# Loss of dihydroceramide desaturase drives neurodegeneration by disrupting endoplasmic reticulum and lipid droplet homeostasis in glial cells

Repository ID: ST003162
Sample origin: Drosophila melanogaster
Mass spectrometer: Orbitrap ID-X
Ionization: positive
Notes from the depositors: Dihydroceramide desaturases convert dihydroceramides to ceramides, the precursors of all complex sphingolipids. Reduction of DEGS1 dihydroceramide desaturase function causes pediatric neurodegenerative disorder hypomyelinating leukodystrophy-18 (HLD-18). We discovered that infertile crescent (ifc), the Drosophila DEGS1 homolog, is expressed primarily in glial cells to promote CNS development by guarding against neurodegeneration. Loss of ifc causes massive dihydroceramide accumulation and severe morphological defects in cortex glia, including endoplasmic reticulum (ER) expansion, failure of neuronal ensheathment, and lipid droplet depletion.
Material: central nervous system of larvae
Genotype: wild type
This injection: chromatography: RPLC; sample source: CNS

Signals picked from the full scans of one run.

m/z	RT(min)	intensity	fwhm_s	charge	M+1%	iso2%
336.326	7.53	9.0e5	5	1	24	2
714.605	7.58	9.5e5	7	-	-	-
732.616	7.58	7.5e5	7	1	42	-
572.863	7.58	6.1e5	593	-	-	-
691.529	7.58	4.3e5	5	1	40	9
440.410	7.71	1.1e7	8	1	30	4
431.384	8.17	1.3e6	6	1	26	3
546.400	8.23	1.7e6	6	1	32	6
518.369	8.23	6.9e5	6	1	30	5
588.447	8.23	5.4e5	6	1	37	7
554.176	8.37	1.1e6	6	1	44	25
582.207	8.38	1.2e6	6	1	47	26
371.101	8.38	8.1e5	6	1	19	18
431.384	8.70	8.7e5	7	1	27	3
706.474	9.14	4.5e5	6	2	88	-
478.410	9.16	6.0e5	7	1	30	4
415.342	9.18	4.3e5	7	1	23	4
684.460	9.27	5.3e5	6	2	79	-
662.447	9.41	6.1e5	6	2	76	-
640.434	9.56	6.5e5	5	2	76	-
770.668	9.62	9.1e5	7	-	-	-
396.899	9.64	5.4e5	517	-	-	-
771.671	9.64	4.8e5	7	1	23	-
618.421	9.69	6.4e5	6	2	72	-
596.408	9.85	6.5e5	6	2	71	-
770.668	9.97	7.7e5	3	1	51	13
788.678	9.97	6.1e5	3	1	48	15
374.917	10.00	5.9e5	18	-	-	-
381.298	10.02	8.1e6	6	1	23	2
739.606	10.02	2.3e6	7	1	45	11
747.592	10.02	2.1e6	9	-	-	-
376.342	10.03	4.9e5	6	-	-	-
742.637	10.03	1.2e6	8	1	47	12
765.602	10.03	8.8e5	9	1	45	12
566.846	10.03	8.7e5	7	1	5	3
550.881	10.03	7.1e5	12	1	5	-
726.845	10.03	4.9e5	10	-	-	-
528.899	10.03	4.8e5	7	1	5	4
931.534	10.03	4.3e5	9	1	43	12
352.935	10.04	1.8e6	8	1	3	3
760.647	10.04	8.7e5	8	1	47	13
573.226	10.04	6.1e5	11	1	27	5
390.882	10.04	5.6e5	8	-	-	-
443.268	10.04	4.8e5	11	-	-	-
748.595	10.04	9.3e5	9	1	27	5
801.576	10.04	4.3e5	9	1	50	14
341.305	10.05	1.3e6	7	1	21	2
359.316	10.05	1.0e6	7	1	23	3
746.595	10.05	5.0e5	8	-	-	-
769.647	10.08	5.8e5	10	-	-	-
770.668	10.12	7.3e5	5	1	51	14
788.678	10.12	6.1e5	5	1	50	14
659.481	10.15	5.1e5	6	2	65	-
1086.729	10.18	5.1e5	6	1	66	25
637.468	10.22	6.2e5	6	2	70	-
615.455	10.31	6.4e5	6	2	71	-
1042.703	10.36	5.4e5	6	1	62	22
593.442	10.41	6.2e5	6	2	65	-
571.429	10.50	6.1e5	6	2	62	-
998.677	10.55	5.3e5	6	1	59	20
549.416	10.59	5.8e5	6	2	55	-
468.441	10.65	4.9e6	8	1	32	5
628.195	10.68	2.1e6	6	1	54	35
656.226	10.68	1.1e6	6	1	57	34
527.403	10.70	4.8e5	6	2	59	-
954.651	10.76	4.3e5	6	1	60	18
723.588	10.92	5.5e5	9	1	49	13
904.693	11.04	4.4e5	6	1	51	17
860.667	11.16	4.3e5	6	1	51	16
780.481	11.36	5.9e5	6	1	48	13
568.192	11.69	4.3e5	5	1	47	27
708.415	11.92	4.7e6	5	1	42	10
666.368	11.92	4.5e6	5	1	40	9
722.431	11.92	3.8e6	5	1	44	11
638.337	11.92	1.0e6	5	1	37	8
621.311	11.92	9.4e5	5	1	37	7
694.400	11.92	7.4e5	5	1	43	10
848.528	11.94	5.9e5	6	1	52	-
540.426	12.02	3.0e6	7	1	35	6
338.342	12.08	4.6e5	8	-	-	-
782.496	12.52	9.7e5	6	1	46	12
702.213	12.65	2.3e6	6	1	62	42
730.245	12.65	7.7e5	6	1	64	41
962.671	13.04	1.4e6	6	1	65	24
934.640	13.04	1.4e6	6	1	62	21
850.544	13.04	8.8e5	6	1	49	16
631.481	13.06	1.4e6	6	1	37	7
728.522	13.15	1.0e6	9	1	49	12
758.497	13.23	5.8e5	6	1	46	12
751.619	13.28	4.9e5	8	-	-	-
850.544	13.31	1.6e6	6	1	48	13
754.538	13.43	5.9e6	7	1	47	12
859.533	13.54	5.2e5	6	1	55	15
876.559	13.55	2.9e6	6	1	48	15
599.503	13.55	5.0e5	6	1	42	10
881.515	13.55	5.0e5	6	1	53	17
686.475	13.58	9.5e5	6	1	42	10
642.210	13.67	5.8e5	6	1	52	35
698.499	13.73	1.2e6	5	1	48	12
740.546	13.73	1.1e6	5	1	51	13
670.468	13.73	7.7e5	5	1	42	10
784.512	13.74	3.7e6	7	1	49	12
806.494	13.74	4.6e5	7	1	51	14
633.497	13.80	6.6e6	7	1	39	8
780.554	13.81	3.0e6	7	1	49	12
655.479	13.81	7.4e5	6	1	37	9
712.491	13.84	4.0e6	6	1	43	9
704.522	13.85	6.0e6	7	1	43	11
517.392	13.88	1.1e6	6	1	33	4
562.450	13.88	8.0e5	5	1	33	6
604.497	13.88	6.5e5	6	1	39	7
826.544	13.98	5.2e5	7	1	48	14
724.515	13.98	1.0e6	6	1	48	12
766.562	13.98	9.1e5	6	1	53	14
696.483	13.98	7.4e5	6	1	46	11
730.538	14.12	2.5e7	10	1	45	12
752.520	14.12	1.4e6	7	1	47	10
928.484	14.12	4.2e5	7	1	42	13
734.496	14.16	5.1e5	7	-	-	-
603.429	14.17	1.6e6	5	1	35	6
690.534	14.17	1.3e6	5	1	44	8
625.411	14.17	5.0e5	6	1	35	8
648.487	14.18	2.5e6	5	1	37	7
554.441	14.18	9.2e5	6	1	36	7
704.549	14.18	6.9e5	5	1	43	9
738.506	14.20	2.8e6	6	1	45	11
751.619	14.21	5.0e5	7	1	51	-
776.232	14.25	2.5e6	5	1	67	50
803.243	14.25	5.6e5	5	1	60	48
804.263	14.26	1.1e6	5	1	73	53
662.475	14.28	1.8e6	6	1	36	17
203.085	14.29	1.2e6	2	-	-	-
203.081	14.29	6.9e5	2	-	-	-
857.515	14.30	6.7e5	6	1	50	13
568.457	14.31	3.2e6	6	1	35	7
852.559	14.31	2.9e6	6	1	47	13
835.533	14.31	8.1e5	6	1	42	14
575.503	14.31	7.4e5	7	1	38	8
880.591	14.31	4.9e5	6	1	54	16
760.512	14.39	3.6e6	6	1	46	13
782.494	14.39	5.5e5	6	1	50	10
756.553	14.47	3.7e7	7	1	47	12
778.535	14.47	1.8e6	6	1	48	11
800.591	14.48	4.5e5	5	-	-	-
954.499	14.48	4.3e5	7	1	46	15
814.607	14.49	4.4e5	5	-	-	-
878.575	14.52	3.8e6	6	1	51	15
737.604	14.52	8.0e5	7	1	51	13
861.548	14.52	7.9e5	6	1	45	13
883.530	14.52	6.7e5	6	1	56	17
688.491	14.53	7.2e6	6	1	40	9
601.519	14.53	7.0e5	6	1	46	10
710.473	14.53	6.0e5	9	1	43	-
906.606	14.53	5.6e5	6	1	54	16
459.387	14.61	5.3e5	5	1	31	-
555.385	14.66	5.6e5	10	1	41	-
618.512	14.67	6.7e7	8	1	39	7
632.528	14.67	5.3e7	8	1	39	7
1083.789	14.67	1.5e7	5	1	64	27
553.390	14.67	1.2e7	10	-	-	-
604.497	14.67	1.0e7	8	1	37	7
575.445	14.67	5.9e6	10	1	21	6
589.461	14.67	3.0e6	11	-	-	-
635.527	14.67	9.3e5	8	-	-	-
577.469	14.68	3.4e7	8	1	17	4
578.461	14.68	3.3e6	8	1	40	-
1080.838	14.68	1.2e6	5	-	-	-
531.407	14.68	2.7e8	6	1	34	5
1061.807	14.68	2.8e7	5	1	69	27
590.481	14.68	1.0e6	8	-	-	-
1099.763	14.68	8.5e5	5	-	-	-
554.393	14.69	4.0e6	9	1	19	-
1065.812	14.69	6.9e5	5	1	30	-
1078.834	14.70	4.4e6	5	1	64	-
646.544	14.70	8.7e5	6	-	-	-
588.465	14.70	7.0e5	6	-	-	-
576.465	14.71	9.5e7	8	-	-	-
1064.812	14.71	2.5e6	5	-	-	-
569.364	14.71	2.1e6	10	-	-	-
1100.766	14.71	7.0e5	5	-	-	-
345.209	14.71	6.3e5	5	-	-	-
1316.927	14.71	4.8e5	3	1	90	38
591.484	14.71	4.5e5	7	-	-	-
1106.865	14.71	1.1e7	7	1	71	30
786.528	14.71	7.9e6	7	1	50	13
531.431	14.72	1.2e6	3	-	-	-
590.464	14.72	9.8e5	12	-	-	-
570.367	14.73	6.7e5	9	-	-	-
808.510	14.76	6.1e5	7	1	43	-
764.543	14.77	7.6e5	5	1	45	16
601.519	14.79	5.8e5	4	1	44	11
861.548	14.79	4.8e5	4	1	48	-
878.575	14.79	2.1e6	4	1	56	17
782.569	14.80	1.3e7	13	1	48	12
547.403	14.80	6.6e5	5	1	36	9
564.429	14.81	6.7e6	5	1	34	6
659.512	14.81	6.1e6	5	1	38	10
592.460	14.82	1.1e7	5	1	37	6
569.385	14.82	1.7e6	5	1	32	5
681.494	14.82	5.6e5	6	1	35	8
648.523	14.82	5.8e5	6	1	41	8
591.440	14.82	5.4e5	5	-	-	-
634.507	14.83	1.2e6	5	1	37	7
744.554	14.84	6.6e5	14	-	-	-
714.507	14.86	1.2e7	6	1	43	11
737.492	14.86	4.7e5	7	-	-	-
736.489	14.89	1.1e6	6	-	-	-
804.551	14.93	5.2e5	14	1	51	15
786.528	14.99	1.8e6	7	1	46	12
724.572	15.01	7.1e5	5	1	48	10
392.331	15.02	5.1e5	7	1	33	4
714.506	15.10	2.6e7	6	1	44	11
736.488	15.10	2.6e6	6	1	43	10
706.538	15.10	2.1e6	6	1	41	10
1428.005	15.10	7.7e5	5	1	92	42
801.611	15.10	4.9e5	5	1	48	-
573.488	15.11	5.4e5	6	1	41	9
758.470	15.12	6.9e5	7	-	-	-
770.569	15.18	5.1e5	7	-	-	-
716.229	15.24	5.6e5	5	1	61	44
768.577	15.27	1.5e6	5	1	51	12
782.593	15.27	5.6e5	5	1	49	16
726.530	15.28	1.8e6	5	1	47	13
698.499	15.28	1.2e6	5	1	44	12
762.504	15.29	1.0e6	11	1	56	-
740.522	15.29	9.3e6	7	1	46	11
732.553	15.33	5.7e7	8	1	45	12
776.591	15.34	1.0e6	6	1	47	14
754.535	15.34	3.0e6	8	1	44	8
681.549	15.34	4.7e5	6	1	29	-
790.607	15.35	8.5e5	6	1	50	12
1464.099	15.35	5.6e5	5	1	90	54
854.575	15.35	5.5e5	8	-	-	-
930.499	15.36	4.8e5	8	1	43	14
680.546	15.37	1.1e6	6	-	-	-
590.481	15.43	7.1e5	6	1	35	8
545.423	15.44	7.7e5	6	1	37	6
632.528	15.44	5.2e5	6	1	44	7
520.509	15.45	5.7e5	6	1	33	7
661.528	15.46	1.5e7	6	1	40	9
683.510	15.46	2.0e6	6	1	39	9
705.492	15.46	5.5e5	6	1	42	12
664.491	15.52	5.8e5	6	1	38	9
850.251	15.56	2.4e6	5	1	78	58
762.528	15.56	2.1e6	9	1	46	12
878.282	15.56	9.5e5	5	1	86	59
877.262	15.56	5.7e5	5	1	63	56
865.528	15.62	4.7e5	10	-	-	-
956.515	15.64	4.6e5	11	-	-	-
758.569	15.65	6.8e7	13	1	47	13
780.551	15.65	3.6e6	11	1	47	-
880.590	15.65	1.8e6	6	-	-	-
816.622	15.65	1.0e6	7	1	55	15
803.610	15.65	6.3e5	8	1	28	-
881.594	15.67	8.9e5	6	-	-	-
802.606	15.68	1.3e6	8	-	-	-
603.535	15.68	5.5e5	8	1	48	-
706.561	15.68	4.7e5	5	1	46	16
810.525	15.71	1.1e6	8	1	44	-
788.543	15.72	1.3e7	7	1	47	13
1238.842	15.72	5.6e6	5	1	79	34
833.601	15.72	4.8e5	7	1	50	17
690.507	15.73	2.3e7	6	1	43	10
1210.811	15.73	3.0e6	5	1	82	35
1237.823	15.73	1.1e6	5	-	-	-
549.488	15.73	7.0e5	6	1	40	8
1251.838	15.73	5.6e5	6	1	90	40
1478.041	15.73	4.4e5	5	1	92	42
712.489	15.75	1.9e6	7	1	41	-
1380.005	15.75	4.9e5	5	1	85	46
636.520	15.76	1.2e6	6	1	46	10
664.551	15.76	8.1e5	6	1	49	13
734.471	15.76	4.9e5	7	1	41	10
784.585	15.84	4.2e7	7	1	50	13
806.567	15.84	2.5e6	6	1	48	10
492.478	15.84	1.2e6	6	1	36	6
842.638	15.84	6.3e5	7	1	54	17
510.488	15.85	1.0e6	6	1	35	6
828.622	15.87	7.7e5	8	1	49	-
738.504	16.02	3.8e6	12	1	45	-
746.569	16.02	1.6e6	6	1	45	12
700.527	16.02	7.7e5	6	1	44	15
1454.017	16.02	7.7e5	6	1	94	38
761.580	16.02	4.9e5	6	1	45	-
716.522	16.03	4.9e7	7	1	44	11
760.486	16.03	8.0e5	14	-	-	-
1432.036	16.03	2.3e6	5	1	94	39
575.503	16.03	1.2e6	6	1	39	10
803.627	16.03	9.0e5	6	1	47	14
817.642	16.03	7.9e5	7	1	47	17
582.473	16.05	4.2e5	6	1	37	-
662.535	16.07	5.2e5	5	-	-	-
726.588	16.14	9.0e5	5	1	50	13
559.439	16.14	4.2e5	6	1	33	-
772.585	16.17	6.2e5	7	1	45	12
829.642	16.19	4.7e5	6	1	51	-
742.538	16.20	2.4e7	6	1	48	12
764.520	16.20	2.6e6	7	1	46	13
786.502	16.20	7.3e5	8	1	46	12
592.493	16.21	7.3e5	5	1	37	10
1484.067	16.21	5.9e5	5	1	91	47
620.525	16.21	7.3e5	6	1	42	-
531.408	16.24	5.4e5	2	1	34	-
534.501	16.30	4.6e5	41	1	38	7
687.543	16.32	1.5e6	6	1	41	11
752.603	16.33	5.5e5	5	1	49	14
704.522	16.37	7.2e5	6	1	43	10
734.569	16.45	2.2e6	7	1	44	11
764.520	16.46	2.3e6	7	1	45	11
742.538	16.47	1.7e7	6	1	46	12
786.502	16.47	7.4e5	7	1	45	10
682.562	16.50	1.4e6	5	1	46	11
710.593	16.51	6.3e5	5	1	45	13
790.248	16.53	5.4e5	5	1	68	48
730.538	16.54	4.7e5	14	1	44	-
531.408	16.58	8.2e5	2	1	39	-
576.466	16.58	5.5e5	2	1	42	-
618.510	16.58	4.9e5	7	1	47	-
782.567	16.61	3.6e6	7	-	-	-
804.622	16.61	6.5e5	5	1	50	-
606.509	16.62	5.0e5	5	1	37	9
818.638	16.62	6.2e5	5	1	47	13
867.544	16.62	5.8e5	8	1	48	16
760.585	16.63	4.8e7	7	1	47	12
783.570	16.63	1.9e6	7	1	21	-
518.493	16.64	6.8e5	6	-	-	-
951.280	16.64	6.0e5	6	-	-	-
952.301	16.65	6.8e5	5	1	91	78
924.269	16.66	1.9e6	5	1	80	66
708.577	16.67	9.3e5	6	1	52	12
790.559	16.77	4.0e6	6	1	48	14
812.541	16.77	7.5e5	6	1	47	13
550.628	16.78	1.3e6	12	1	42	9
786.600	16.79	1.9e7	8	1	50	13
808.582	16.79	1.2e6	7	1	49	13
692.522	16.80	1.0e6	6	1	39	11
1222.846	16.81	3.7e6	6	1	83	34
1215.745	16.81	4.9e5	6	-	-	-
1194.816	16.83	4.5e6	5	1	79	34
1221.828	16.83	1.0e6	7	-	-	-
1264.894	16.83	5.1e5	5	1	85	39
1199.772	16.83	4.6e5	5	-	-	-
1216.749	16.83	4.3e5	6	1	54	18
1235.843	16.84	5.0e5	8	1	90	38
689.559	16.87	9.8e6	6	1	42	10
711.541	16.87	1.6e6	5	1	41	10
733.523	16.88	5.2e5	5	1	41	13
700.234	16.88	4.4e5	5	1	55	41
702.543	16.88	5.1e5	6	1	50	-
638.535	16.90	1.5e6	6	1	43	10
666.567	16.90	1.1e6	5	1	45	12
708.613	16.90	5.0e5	5	-	-	-
762.501	16.95	7.8e5	10	-	-	-
830.638	16.95	5.6e5	6	1	57	15
740.519	16.96	4.6e6	9	1	46	11
1458.048	16.96	1.1e6	6	1	92	43
718.537	16.96	7.6e7	6	1	43	11
1436.067	16.96	4.7e6	5	1	85	41
819.658	16.96	1.1e6	7	1	52	17
806.646	16.96	6.8e5	6	-	-	-
577.519	16.97	2.0e6	6	1	41	10
763.595	16.97	9.9e5	6	-	-	-
805.642	16.98	1.3e6	6	-	-	-
764.599	16.99	4.3e5	6	1	28	-
664.551	17.06	1.1e6	6	1	45	9
692.582	17.06	6.9e5	5	1	43	13
1488.098	17.12	1.4e6	5	1	96	47
831.658	17.12	7.4e5	6	1	55	15
744.553	17.13	3.8e7	6	1	47	13
766.535	17.13	3.7e6	8	1	47	11
603.535	17.13	8.1e5	5	1	42	9
845.674	17.13	6.6e5	6	1	50	14
788.517	17.15	8.3e5	12	1	49	-
560.501	17.24	1.3e6	6	1	35	7
538.519	17.24	4.2e6	6	1	38	7
520.509	17.24	3.9e6	5	1	35	7
625.624	17.24	7.6e5	6	1	42	11
596.572	17.24	7.5e5	5	1	40	10
582.557	17.25	9.6e5	5	1	39	11
1472.103	17.27	7.7e5	5	1	92	46
728.558	17.28	2.6e7	6	1	47	12
815.663	17.28	6.6e5	6	1	50	14
587.540	17.29	4.3e5	6	1	49	12
1456.108	17.29	5.7e5	5	1	97	44
829.679	17.30	5.1e5	6	1	52	16
750.540	17.32	2.4e6	8	1	42	-
772.522	17.32	7.2e5	8	1	51	12
594.509	17.34	8.8e5	5	1	37	9
622.540	17.35	8.4e5	5	1	46	11
608.525	17.47	5.6e5	6	1	38	8
625.480	17.51	5.0e5	5	1	40	9
620.525	17.51	5.4e5	5	1	37	8
648.556	17.51	4.4e5	5	1	44	8
732.554	17.54	4.8e5	6	-	-	-
998.288	17.58	1.5e6	5	1	95	81
1025.299	17.58	1.0e6	6	1	85	72
537.535	17.65	1.3e6	14	1	37	-
582.593	17.66	6.4e5	16	1	39	8
624.640	17.67	1.3e6	14	1	42	9
638.656	17.67	9.9e5	13	1	43	9
